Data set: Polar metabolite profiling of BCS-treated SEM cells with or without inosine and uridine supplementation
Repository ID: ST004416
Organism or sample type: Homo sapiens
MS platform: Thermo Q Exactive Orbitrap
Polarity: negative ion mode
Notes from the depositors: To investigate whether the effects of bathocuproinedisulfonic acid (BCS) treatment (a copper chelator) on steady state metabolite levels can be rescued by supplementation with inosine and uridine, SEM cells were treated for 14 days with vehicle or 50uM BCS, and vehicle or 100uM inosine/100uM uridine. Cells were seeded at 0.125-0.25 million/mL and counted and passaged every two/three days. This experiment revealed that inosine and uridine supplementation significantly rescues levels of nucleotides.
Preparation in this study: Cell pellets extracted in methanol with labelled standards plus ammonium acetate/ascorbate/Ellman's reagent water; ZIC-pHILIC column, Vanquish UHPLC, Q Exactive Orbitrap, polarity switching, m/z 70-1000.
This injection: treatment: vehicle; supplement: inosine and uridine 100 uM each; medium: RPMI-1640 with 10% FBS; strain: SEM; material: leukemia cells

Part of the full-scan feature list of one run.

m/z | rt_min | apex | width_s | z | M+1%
241.029 | 15.73 | 2.2e4 | 51 | - | -
338.989 | 15.73 | 2.2e4 | 11 | - | -
288.975 | 15.73 | 2.1e4 | 7 | - | -
111.030 | 15.73 | 1.9e4 | 13 | - | -
194.988 | 15.73 | 1.9e4 | 32 | - | -
118.031 | 15.73 | 1.8e4 | 9 | - | -
80.965 | 15.75 | 7.4e5 | 49 | - | -
175.018 | 15.75 | 4.1e4 | 35 | - | -
350.861 | 15.75 | 3.7e4 | 81 | - | -
395.000 | 15.75 | 2.4e4 | 9 | - | -
144.977 | 15.75 | 2.0e4 | 11 | - | -
171.001 | 15.75 | 1.9e4 | 15 | - | -
131.073 | 15.75 | 1.7e4 | 17 | - | -
570.998 | 15.77 | 7.1e4 | 78 | - | -
260.918 | 15.77 | 2.7e4 | 84 | - | -
175.087 | 15.77 | 2.3e4 | 34 | - | -
395.173 | 15.77 | 1.9e4 | 42 | - | -
98.743 | 15.77 | 1.8e4 | 105 | - | -
363.977 | 15.79 | 1.5e5 | 23 | 1 | 13
394.944 | 15.81 | 3.6e4 | 11 | - | -
380.863 | 15.81 | 2.5e4 | 9 | - | -
95.025 | 15.81 | 2.1e4 | 9 | - | -
289.029 | 15.81 | 1.9e4 | 13 | - | -
426.022 | 15.81 | 1.8e4 | 5 | - | -
333.019 | 15.81 | 1.7e4 | 12 | - | -
226.182 | 15.83 | 2.6e4 | 11 | - | -
281.249 | 15.83 | 2.5e4 | 16 | - | -
331.031 | 15.83 | 2.3e4 | 21 | - | -
287.953 | 15.83 | 1.8e4 | 10 | - | -
228.161 | 15.83 | 1.7e4 | 11 | - | -
179.036 | 15.85 | 2.0e4 | 20 | - | -
194.953 | 15.85 | 1.8e4 | 31 | - | -
155.011 | 15.85 | 1.8e4 | 6 | - | -
96.960 | 15.87 | 5.6e5 | 10 | - | -
218.945 | 15.87 | 3.6e4 | 230 | - | -
240.871 | 15.87 | 2.7e4 | 15 | - | -
368.055 | 15.87 | 2.5e4 | 61 | - | -
150.003 | 15.87 | 2.1e4 | 49 | - | -
391.982 | 15.87 | 2.0e4 | 18 | - | -
155.073 | 15.87 | 2.0e4 | 10 | - | -
572.001 | 15.87 | 2.0e4 | 7 | - | -
312.894 | 15.89 | 3.5e4 | 97 | - | -
527.957 | 15.89 | 2.9e4 | 50 | - | -
405.031 | 15.91 | 5.6e4 | 16 | - | -
257.925 | 15.91 | 5.3e4 | 245 | - | -
492.864 | 15.91 | 2.6e4 | 23 | - | -
169.989 | 15.91 | 2.4e4 | 68 | - | -
135.058 | 15.91 | 1.8e4 | 31 | - | -
76.970 | 15.93 | 3.5e5 | 104 | - | -
174.964 | 15.93 | 3.2e4 | 43 | - | -
167.000 | 15.93 | 2.7e4 | 51 | - | -
197.978 | 15.93 | 2.0e4 | 10 | - | -
394.756 | 15.93 | 2.0e4 | 11 | - | -
371.975 | 15.93 | 1.9e4 | 18 | - | -
193.025 | 15.93 | 1.8e4 | 22 | - | -
293.997 | 15.95 | 2.2e4 | 10 | - | -
174.910 | 15.95 | 1.9e4 | 12 | - | -
96.960 | 15.97 | 5.8e5 | 17 | - | -
298.914 | 15.97 | 8.5e4 | 234 | - | -
395.000 | 15.97 | 2.6e4 | 22 | - | -
250.145 | 15.97 | 2.2e4 | 20 | - | -
83.025 | 15.99 | 2.6e4 | 32 | - | -
333.019 | 15.99 | 1.9e4 | 11 | - | -
130.089 | 15.99 | 1.8e4 | 24 | - | -
112.990 | 16.01 | 1.6e5 | 24 | - | -
329.925 | 16.01 | 2.9e4 | 120 | - | -
314.006 | 16.01 | 2.6e4 | 73 | - | -
240.871 | 16.01 | 2.2e4 | 40 | - | -
289.029 | 16.01 | 1.8e4 | 33 | - | -
381.988 | 16.03 | 1.9e5 | 22 | 1 | 18
136.941 | 16.03 | 3.4e4 | 257 | - | -
155.011 | 16.03 | 2.1e4 | 10 | - | -
197.997 | 16.03 | 2.1e4 | 46 | - | -
78.959 | 16.05 | 2.6e4 | 49 | - | -
572.001 | 16.05 | 2.1e4 | 33 | - | -
130.052 | 16.07 | 2.6e4 | 102 | - | -
145.985 | 16.07 | 2.3e4 | 28 | - | -
269.131 | 16.07 | 1.8e4 | 17 | - | -
128.012 | 16.09 | 5.0e4 | 22 | - | -
206.031 | 16.09 | 2.4e4 | 97 | - | -
121.001 | 16.09 | 2.1e4 | 18 | - | -
154.089 | 16.09 | 1.8e4 | 7 | - | -
125.902 | 16.09 | 1.7e4 | 10 | - | -
124.005 | 16.11 | 3.6e4 | 44 | - | -
258.008 | 16.11 | 2.2e4 | 20 | - | -
174.938 | 16.11 | 2.0e4 | 46 | - | -
319.900 | 16.11 | 2.0e4 | 21 | - | -
330.922 | 16.11 | 1.8e4 | 7 | - | -
337.898 | 16.13 | 2.2e4 | 24 | - | -
170.981 | 16.13 | 1.9e4 | 16 | - | -
533.059 | 16.15 | 5.0e4 | 18 | - | -
215.003 | 16.15 | 2.8e4 | 70 | - | -
137.942 | 16.15 | 2.3e4 | 10 | - | -
436.828 | 16.15 | 2.2e4 | 23 | - | -
184.992 | 16.15 | 1.9e4 | 37 | - | -
347.026 | 16.15 | 1.9e4 | 11 | - | -
228.161 | 16.15 | 1.9e4 | 9 | - | -
281.249 | 16.15 | 1.7e4 | 21 | - | -
199.026 | 16.17 | 2.1e4 | 12 | - | -
116.964 | 16.17 | 1.9e4 | 10 | - | -
468.959 | 16.19 | 2.5e4 | 88 | - | -
127.042 | 16.19 | 1.9e4 | 10 | - | -
94.984 | 16.21 | 2.8e4 | 27 | - | -
217.977 | 16.21 | 2.4e4 | 66 | - | -
176.943 | 16.21 | 2.3e4 | 31 | - | -
135.047 | 16.21 | 2.3e4 | 38 | - | -
126.987 | 16.21 | 2.2e4 | 15 | - | -
259.046 | 16.21 | 1.8e4 | 16 | - | -
499.149 | 16.23 | 3.0e4 | 93 | - | -
242.905 | 16.23 | 2.2e4 | 11 | - | -
166.045 | 16.23 | 2.1e4 | 5 | - | -
274.880 | 16.23 | 2.1e4 | 29 | - | -
174.910 | 16.23 | 1.9e4 | 6 | - | -
139.010 | 16.23 | 1.9e4 | 26 | - | -
337.042 | 16.23 | 1.7e4 | 13 | - | -
242.962 | 16.25 | 2.4e4 | 15 | - | -
356.976 | 16.25 | 2.3e4 | 13 | - | -
135.058 | 16.25 | 2.2e4 | 13 | - | -
411.964 | 16.25 | 1.7e4 | 6 | - | -
332.063 | 16.28 | 7.5e4 | 4 | - | -
175.017 | 16.28 | 4.0e4 | 7 | - | -
274.950 | 16.28 | 2.0e4 | 7 | - | -
332.897 | 16.30 | 2.3e4 | 64 | - | -
339.057 | 16.30 | 2.2e4 | 7 | - | -
121.001 | 16.30 | 1.8e4 | 13 | - | -
261.966 | 16.32 | 8.6e4 | 43 | - | -
442.962 | 16.32 | 5.5e4 | 44 | - | -
369.988 | 16.32 | 3.2e4 | 12 | - | -
484.880 | 16.32 | 2.3e4 | 43 | - | -
137.942 | 16.32 | 2.2e4 | 26 | - | -
501.216 | 16.32 | 1.9e4 | 6 | - | -
192.031 | 16.32 | 1.7e4 | 9 | - | -
157.015 | 16.34 | 4.1e4 | 16 | - | -
550.919 | 16.34 | 3.2e4 | 78 | - | -
277.944 | 16.36 | 1.3e5 | 78 | - | -
265.148 | 16.36 | 4.2e4 | 87 | - | -
175.018 | 16.36 | 3.6e4 | 10 | - | -
166.052 | 16.36 | 2.4e4 | 48 | - | -
163.016 | 16.36 | 2.3e4 | 9 | - | -
334.003 | 16.36 | 2.3e4 | 15 | - | -
124.989 | 16.36 | 2.0e4 | 16 | - | -
234.933 | 16.36 | 1.9e4 | 40 | - | -
207.013 | 16.38 | 3.6e4 | 90 | - | -
298.886 | 16.38 | 2.2e4 | 23 | - | -
513.165 | 16.38 | 2.1e4 | 38 | - | -
173.119 | 16.38 | 1.9e4 | 10 | - | -
327.180 | 16.38 | 1.8e4 | 24 | - | -
394.753 | 16.38 | 1.8e4 | 5 | - | -
108.005 | 16.38 | 1.7e4 | 12 | - | -
112.990 | 16.40 | 1.5e5 | 12 | - | -
336.899 | 16.40 | 7.6e4 | 143 | 1 | 22
492.864 | 16.40 | 2.7e4 | 55 | - | -
370.944 | 16.40 | 2.5e4 | 27 | - | -
135.972 | 16.40 | 2.5e4 | 32 | - | -
217.977 | 16.40 | 2.2e4 | 28 | - | -
194.047 | 16.40 | 2.1e4 | 22 | - | -
199.955 | 16.40 | 2.0e4 | 28 | - | -
131.073 | 16.40 | 1.7e4 | 28 | - | -
196.980 | 16.42 | 3.2e4 | 42 | - | -
222.983 | 16.42 | 2.8e4 | 84 | - | -
485.134 | 16.42 | 2.6e4 | 67 | - | -
177.093 | 16.42 | 2.2e4 | 72 | - | -
250.145 | 16.42 | 2.1e4 | 60 | - | -
494.861 | 16.42 | 1.8e4 | 12 | - | -
284.960 | 16.42 | 1.8e4 | 10 | - | -
102.020 | 16.42 | 1.7e4 | 26 | - | -
134.962 | 16.44 | 4.3e4 | 111 | - | -
430.864 | 16.44 | 3.2e4 | 60 | - | -
83.025 | 16.44 | 2.7e4 | 15 | - | -
200.003 | 16.44 | 2.1e4 | 12 | - | -
188.021 | 16.44 | 2.0e4 | 9 | - | -
241.029 | 16.44 | 1.9e4 | 12 | - | -
198.987 | 16.44 | 1.8e4 | 21 | - | -
310.902 | 16.46 | 5.3e4 | 61 | - | -
358.881 | 16.46 | 4.1e4 | 95 | - | -
309.916 | 16.46 | 2.5e4 | 62 | - | -
215.003 | 16.46 | 2.4e4 | 42 | - | -
103.041 | 16.46 | 2.1e4 | 12 | - | -
194.953 | 16.46 | 2.1e4 | 6 | - | -
510.876 | 16.46 | 2.0e4 | 17 | - | -
208.935 | 16.48 | 1.6e5 | 99 | - | -
170.834 | 16.48 | 3.3e4 | 55 | - | -
254.907 | 16.48 | 2.0e4 | 11 | - | -
391.983 | 16.48 | 1.8e4 | 16 | - | -
401.960 | 16.50 | 1.4e5 | 18 | 1 | 15
425.971 | 16.50 | 5.8e4 | 20 | - | -
283.962 | 16.50 | 5.4e4 | 33 | - | -
174.910 | 16.50 | 2.0e4 | 15 | - | -
228.000 | 16.50 | 2.0e4 | 6 | - | -
407.902 | 16.52 | 3.5e4 | 81 | - | -
188.983 | 16.52 | 2.3e4 | 6 | - | -
126.906 | 16.52 | 2.3e4 | 12 | - | -
232.937 | 16.52 | 1.8e4 | 13 | - | -
328.925 | 16.54 | 1.6e5 | 142 | - | -
158.977 | 16.54 | 4.0e4 | 24 | - | -
152.048 | 16.54 | 2.2e4 | 9 | - | -
96.960 | 16.56 | 4.7e5 | 13 | - | -
124.005 | 16.56 | 3.0e4 | 13 | - | -
277.145 | 16.56 | 2.2e4 | 83 | - | -
260.929 | 16.56 | 1.9e4 | 12 | - | -
126.032 | 16.56 | 1.9e4 | 55 | - | -
370.869 | 16.56 | 1.8e4 | 9 | - | -
363.996 | 16.58 | 2.5e4 | 12 | - | -
92.027 | 16.58 | 2.4e4 | 44 | - | -
192.031 | 16.58 | 2.0e4 | 12 | - | -
155.073 | 16.58 | 1.8e4 | 15 | - | -
112.989 | 16.60 | 1.6e5 | 5 | - | -
406.903 | 16.60 | 1.5e5 | 99 | - | -
330.980 | 16.60 | 2.6e4 | 62 | - | -
118.024 | 16.60 | 2.1e4 | 15 | - | -
313.165 | 16.60 | 1.8e4 | 17 | - | -
196.911 | 16.60 | 1.7e4 | 9 | - | -
175.017 | 16.62 | 3.0e4 | 17 | - | -
139.010 | 16.62 | 2.7e4 | 21 | - | -
184.026 | 16.62 | 2.0e4 | 72 | - | -
145.985 | 16.62 | 1.8e4 | 9 | - | -
399.021 | 16.64 | 2.5e4 | 15 | - | -
175.034 | 16.66 | 3.1e4 | 49 | - | -
291.953 | 16.66 | 1.9e4 | 37 | - | -
458.909 | 16.66 | 1.8e4 | 10 | - | -
128.009 | 16.66 | 1.7e4 | 10 | - | -
167.000 | 16.68 | 2.2e4 | 18 | - | -
243.180 | 16.68 | 2.1e4 | 61 | - | -
258.008 | 16.68 | 2.1e4 | 22 | - | -
155.011 | 16.68 | 2.1e4 | 38 | - | -
139.053 | 16.68 | 1.8e4 | 21 | - | -
289.029 | 16.68 | 1.8e4 | 5 | - | -
217.036 | 16.68 | 1.7e4 | 7 | - | -
210.932 | 16.70 | 6.7e4 | 88 | - | -
99.045 | 16.70 | 2.3e4 | 16 | - | -
226.182 | 16.70 | 2.2e4 | 56 | - | -
121.001 | 16.70 | 2.2e4 | 37 | - | -
259.977 | 16.70 | 2.1e4 | 13 | - | -
277.057 | 16.70 | 2.1e4 | 55 | - | -
158.128 | 16.70 | 1.8e4 | 38 | - | -
194.047 | 16.70 | 1.7e4 | 11 | - | -
166.045 | 16.70 | 1.7e4 | 29 | - | -
136.864 | 16.72 | 4.3e4 | 72 | - | -
189.041 | 16.72 | 2.2e4 | 22 | - | -
213.187 | 16.72 | 2.1e4 | 43 | - | -
357.010 | 16.72 | 2.1e4 | 12 | - | -
197.098 | 16.72 | 1.9e4 | 16 | - | -
112.990 | 16.74 | 1.5e5 | 10 | - | -
173.106 | 16.74 | 2.0e4 | 10 | - | -
262.904 | 16.74 | 1.9e4 | 9 | - | -
149.037 | 16.74 | 1.7e4 | 11 | - | -
193.025 | 16.76 | 2.1e4 | 33 | - | -
408.900 | 16.76 | 2.1e4 | 57 | - | -
199.098 | 16.76 | 2.0e4 | 39 | - | -
209.935 | 16.76 | 2.0e4 | 20 | - | -
202.073 | 16.76 | 1.8e4 | 11 | - | -
132.869 | 16.78 | 1.3e5 | 191 | - | -
288.909 | 16.78 | 3.5e4 | 72 | - | -
414.845 | 16.78 | 3.2e4 | 118 | - | -
388.892 | 16.78 | 1.9e4 | 9 | - | -
286.912 | 16.80 | 8.6e4 | 47 | - | -
185.046 | 16.80 | 1.8e4 | 24 | - | -
128.012 | 16.85 | 6.3e4 | 39 | - | -
127.053 | 16.85 | 2.0e4 | 15 | - | -
103.041 | 16.85 | 2.0e4 | 21 | - | -
263.475 | 16.85 | 1.7e4 | 16 | - | -
112.990 | 16.87 | 1.4e5 | 11 | - | -
235.954 | 16.87 | 3.4e4 | 70 | - | -
380.863 | 16.87 | 2.4e4 | 76 | - | -
163.075 | 16.87 | 2.1e4 | 33 | - | -
197.978 | 16.87 | 2.0e4 | 5 | - | -
124.005 | 16.87 | 2.0e4 | 9 | - | -
330.922 | 16.89 | 2.0e4 | 34 | - | -
482.961 | 16.89 | 2.0e4 | 10 | - | -
78.959 | 16.89 | 1.8e4 | 13 | - | -
99.009 | 16.91 | 4.0e5 | 31 | - | -
417.031 | 16.91 | 2.4e4 | 16 | - | -
188.983 | 16.91 | 1.7e4 | 23 | - | -
313.931 | 16.93 | 3.9e4 | 34 | - | -
297.883 | 16.95 | 2.3e4 | 25 | - | -
436.828 | 16.95 | 2.2e4 | 31 | - | -
297.917 | 16.95 | 2.1e4 | 25 | - | -
232.937 | 16.95 | 1.8e4 | 37 | - | -
527.957 | 16.97 | 2.2e4 | 20 | - | -
216.052 | 16.97 | 1.9e4 | 10 | - | -
192.974 | 16.97 | 1.8e4 | 26 | - | -
124.005 | 16.99 | 2.5e4 | 7 | - | -
426.991 | 16.99 | 2.1e4 | 25 | - | -
132.032 | 16.99 | 2.1e4 | 22 | - | -
139.053 | 16.99 | 1.9e4 | 12 | - | -
314.007 | 16.99 | 1.7e4 | 11 | - | -
189.041 | 16.99 | 1.7e4 | 7 | - | -
228.000 | 17.01 | 1.9e4 | 43 | - | -
142.052 | 17.05 | 2.0e4 | 15 | - | -
94.984 | 17.07 | 2.3e4 | 12 | - | -
152.048 | 17.07 | 1.9e4 | 18 | - | -
184.063 | 17.09 | 2.1e4 | 10 | - | -
333.019 | 17.09 | 2.0e4 | 42 | - | -
327.181 | 17.09 | 1.8e4 | 7 | - | -
112.990 | 17.11 | 1.6e5 | 14 | - | -
102.020 | 17.11 | 2.3e4 | 28 | - | -
204.031 | 17.11 | 2.0e4 | 27 | - | -
234.933 | 17.15 | 2.2e4 | 25 | - | -
130.052 | 17.15 | 2.1e4 | 18 | - | -
199.098 | 17.15 | 1.7e4 | 11 | - | -
427.958 | 17.17 | 1.8e4 | 27 | - | -
169.088 | 17.19 | 1.8e4 | 22 | - | -
137.942 | 17.21 | 1.8e4 | 12 | - | -
223.997 | 17.23 | 1.9e4 | 18 | - | -
97.029 | 17.23 | 1.7e4 | 12 | - | -
243.180 | 17.26 | 1.8e4 | 7 | - | -
94.984 | 17.30 | 2.5e4 | 10 | - | -
197.997 | 17.32 | 1.7e4 | 14 | - | -
456.940 | 17.38 | 1.8e4 | 9 | - | -
112.990 | 17.40 | 1.4e5 | 12 | - | -
442.835 | 17.40 | 1.9e4 | 10 | - | -
